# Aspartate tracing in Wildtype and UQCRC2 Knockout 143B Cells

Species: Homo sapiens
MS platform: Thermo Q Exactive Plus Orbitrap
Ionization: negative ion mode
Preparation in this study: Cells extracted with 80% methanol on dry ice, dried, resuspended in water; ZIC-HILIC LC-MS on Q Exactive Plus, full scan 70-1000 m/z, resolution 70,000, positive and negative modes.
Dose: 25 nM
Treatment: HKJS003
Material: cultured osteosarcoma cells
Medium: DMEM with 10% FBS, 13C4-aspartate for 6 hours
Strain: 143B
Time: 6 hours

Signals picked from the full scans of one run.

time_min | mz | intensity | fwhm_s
14.51 | 105.044 | 8.3e4 | 16
14.51 | 150.066 | 7.6e4 | 15
14.51 | 177.077 | 7.1e4 | 7
14.51 | 147.066 | 7.1e4 | 12
14.51 | 82.040 | 6.3e4 | 35
14.51 | 108.019 | 6.1e4 | 16
14.51 | 149.046 | 5.5e4 | 13
14.51 | 160.050 | 5.0e4 | 10
14.51 | 172.062 | 5.0e4 | 13
14.51 | 119.024 | 4.7e4 | 12
14.51 | 202.072 | 4.7e4 | 6
14.51 | 93.008 | 4.3e4 | 7
14.51 | 228.088 | 3.6e4 | 7
14.51 | 198.077 | 3.3e4 | 13
14.51 | 201.077 | 2.6e4 | 20
14.54 | 122.035 | 1.2e5 | 16
14.54 | 120.055 | 1.1e5 | 13
14.54 | 130.040 | 9.3e4 | 16
14.54 | 133.051 | 9.2e4 | 6
14.54 | 175.061 | 8.4e4 | 13
14.54 | 107.024 | 7.0e4 | 19
14.54 | 162.066 | 6.6e4 | 18
14.54 | 124.050 | 6.2e4 | 34
14.54 | 110.035 | 5.7e4 | 32
14.54 | 187.061 | 5.5e4 | 13
14.54 | 186.077 | 5.5e4 | 9
14.54 | 146.035 | 5.3e4 | 10
14.54 | 146.071 | 4.0e4 | 12
14.54 | 152.045 | 3.4e4 | 18
14.54 | 156.894 | 3.1e4 | 28
14.54 | 184.062 | 2.9e4 | 7
14.54 | 139.050 | 2.9e4 | 10
14.54 | 161.082 | 2.6e4 | 7
14.54 | 195.032 | 2.5e4 | 20
14.56 | 157.128 | 6.3e4 | 6
14.56 | 150.001 | 3.8e4 | 13
14.56 | 166.061 | 3.8e4 | 16
14.56 | 152.070 | 3.6e4 | 7
14.56 | 162.959 | 2.9e4 | 22
14.56 | 156.138 | 2.4e4 | 19
14.59 | 191.107 | 2.7e4 | 23
14.59 | 137.096 | 2.6e4 | 7
14.61 | 108.020 | 3.8e4 | 10
14.61 | 127.050 | 3.3e4 | 15
14.61 | 105.934 | 3.0e4 | 16
14.61 | 224.915 | 2.6e4 | 4
14.63 | 214.858 | 2.8e4 | 23
14.63 | 91.930 | 2.6e4 | 12
14.66 | 172.976 | 3.5e4 | 29
14.66 | 111.080 | 2.4e4 | 7
14.68 | 177.077 | 3.1e4 | 6
14.68 | 126.091 | 2.7e4 | 7
14.68 | 99.080 | 2.3e4 | 19
14.71 | 94.036 | 1.9e5 | 13
14.71 | 153.091 | 1.6e5 | 90
14.71 | 157.128 | 6.3e4 | 10
14.71 | 76.990 | 3.6e4 | 23
14.71 | 196.928 | 3.3e4 | 18
14.71 | 159.892 | 3.0e4 | 26
14.71 | 176.935 | 3.0e4 | 29
14.71 | 115.002 | 2.8e4 | 31
14.71 | 120.044 | 2.4e4 | 26
14.71 | 179.055 | 2.4e4 | 12
14.71 | 255.246 | 4.3e4 | 35
14.73 | 105.935 | 2.9e4 | 6
14.73 | 156.138 | 2.4e4 | 13
14.76 | 122.966 | 3.0e4 | 58
14.76 | 78.965 | 2.4e4 | 16
14.80 | 156.102 | 3.2e4 | 130
14.80 | 105.018 | 3.1e4 | 22
14.80 | 75.993 | 2.9e4 | 9
14.83 | 157.115 | 6.4e4 | 9
14.83 | 119.034 | 3.8e4 | 6
14.83 | 146.044 | 2.8e4 | 7
14.83 | 186.084 | 2.8e4 | 19
14.85 | 131.034 | 8.3e4 | 15
14.85 | 137.034 | 6.9e4 | 60
14.85 | 93.000 | 4.5e4 | 261
14.85 | 255.246 | 3.7e4 | 50
14.85 | 198.077 | 3.5e4 | 7
14.85 | 122.043 | 2.8e4 | 6
14.85 | 116.932 | 2.7e4 | 9
14.85 | 91.930 | 2.4e4 | 9
14.88 | 157.129 | 6.2e4 | 25
14.88 | 197.154 | 3.3e4 | 102
14.88 | 178.883 | 2.5e4 | 16
14.88 | 111.080 | 2.4e4 | 10
14.90 | 133.086 | 3.6e4 | 18
14.90 | 160.891 | 3.0e4 | 19
14.90 | 214.188 | 2.8e4 | 6
14.93 | 151.075 | 3.5e4 | 26
14.93 | 166.086 | 2.4e4 | 6
14.95 | 108.019 | 5.1e4 | 9
14.95 | 136.995 | 3.0e4 | 25
14.95 | 150.001 | 2.9e4 | 23
14.95 | 139.039 | 2.6e4 | 19
14.95 | 216.915 | 2.5e4 | 23
14.95 | 120.044 | 2.3e4 | 16
14.98 | 87.044 | 1.9e5 | 86
14.98 | 148.050 | 1.4e5 | 7
